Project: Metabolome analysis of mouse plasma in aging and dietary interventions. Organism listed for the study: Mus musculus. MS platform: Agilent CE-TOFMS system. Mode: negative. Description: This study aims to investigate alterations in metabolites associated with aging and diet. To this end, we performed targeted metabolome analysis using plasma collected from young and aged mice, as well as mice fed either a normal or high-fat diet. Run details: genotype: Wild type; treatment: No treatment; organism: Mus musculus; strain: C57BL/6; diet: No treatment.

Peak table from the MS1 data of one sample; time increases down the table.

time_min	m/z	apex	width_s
12.39	61.770	1.6e3	7
12.40	94.991	1.5e3	17
12.40	92.572	1.4e3	5
12.41	60.167	7.0e3	15
12.42	92.236	3.6e3	9
12.42	58.588	3.3e3	4
12.42	124.036	2.2e3	21
12.42	118.769	1.6e3	5
12.45	120.563	3.8e3	5
12.46	92.292	3.1e3	5
12.47	174.988	9.7e3	4
12.47	58.692	4.2e3	4
12.47	68.999	3.8e3	5
12.47	734.006	1.6e3	3
12.48	120.186	7.6e3	6
12.48	120.275	5.9e3	7
12.48	120.806	2.8e3	7
12.49	61.601	1.6e3	7
12.50	194.990	1.7e3	8
12.51	60.185	6.8e3	27
12.51	60.855	2.7e3	5
12.51	62.025	2.3e3	6
12.52	120.588	3.6e3	6
12.55	60.149	8.2e3	18
12.55	119.874	7.9e3	9
12.55	120.998	2.6e3	4
12.56	144.997	1.6e3	9
12.57	60.089	1.0e4	8
12.57	120.966	2.6e3	3
12.57	121.677	1.6e3	5
12.59	91.004	4.5e3	112
12.59	121.472	2.0e3	7
12.59	106.022	1.9e3	67
12.60	60.239	6.0e3	9
12.61	60.208	6.3e3	5
12.62	58.938	4.6e3	5
12.62	92.163	4.4e3	3
12.62	58.590	3.5e3	9
12.62	61.601	1.6e3	5
12.64	118.117	2.0e3	7
12.64	121.953	1.5e3	4
12.64	61.953	1.5e3	6
12.65	59.980	1.4e4	7
12.65	120.512	3.8e3	7
12.66	58.973	4.4e3	15
12.66	61.628	1.6e3	5
12.67	60.619	3.7e3	5
12.67	121.497	1.7e3	4
12.68	121.215	2.3e3	7
12.69	60.185	6.9e3	7
12.69	121.177	2.4e3	4
12.70	59.852	9.1e3	3
12.70	60.429	4.5e3	5
12.70	60.691	3.4e3	7
12.70	123.994	2.1e3	14
12.71	121.850	1.6e3	5
12.72	58.812	4.2e3	5
12.74	120.461	4.3e3	5
12.74	118.275	2.1e3	6
12.74	118.186	1.9e3	7
12.75	194.984	2.0e3	21
12.76	60.918	2.6e3	7
12.77	60.610	3.5e3	4
12.77	118.098	2.0e3	4
12.77	118.755	1.8e3	5
12.78	61.346	2.1e3	5
12.79	120.499	4.2e3	8
12.79	60.964	2.5e3	7
12.79	118.794	1.6e3	7
12.80	92.163	4.9e3	9
12.80	61.318	2.1e3	4
12.80	124.036	2.0e3	15
12.81	92.505	1.7e3	5
12.83	60.185	6.6e3	6
12.84	96.974	1.9e3	120
12.84	61.574	1.7e3	7
12.85	120.174	7.6e3	11
12.85	61.638	1.6e3	5
12.86	61.820	1.5e3	7
12.87	58.968	4.6e3	7
12.88	120.717	3.2e3	6
12.89	58.839	4.4e3	7
12.89	58.714	4.2e3	5
12.89	61.114	2.6e3	7
12.89	118.060	1.9e3	3
12.90	118.858	1.7e3	7
12.90	92.572	1.5e3	5
12.91	58.786	4.3e3	7
12.93	60.167	6.8e3	6
12.93	58.582	3.4e3	7
12.93	118.017	1.8e3	7
12.93	194.989	1.8e3	13
12.94	118.928	1.8e3	5
12.95	92.248	3.5e3	6
12.96	60.692	3.2e3	5
12.96	682.023	1.9e3	91
12.98	58.705	4.1e3	3
12.98	121.138	2.7e3	9
12.98	121.703	1.6e3	7
12.99	120.754	3.1e3	9
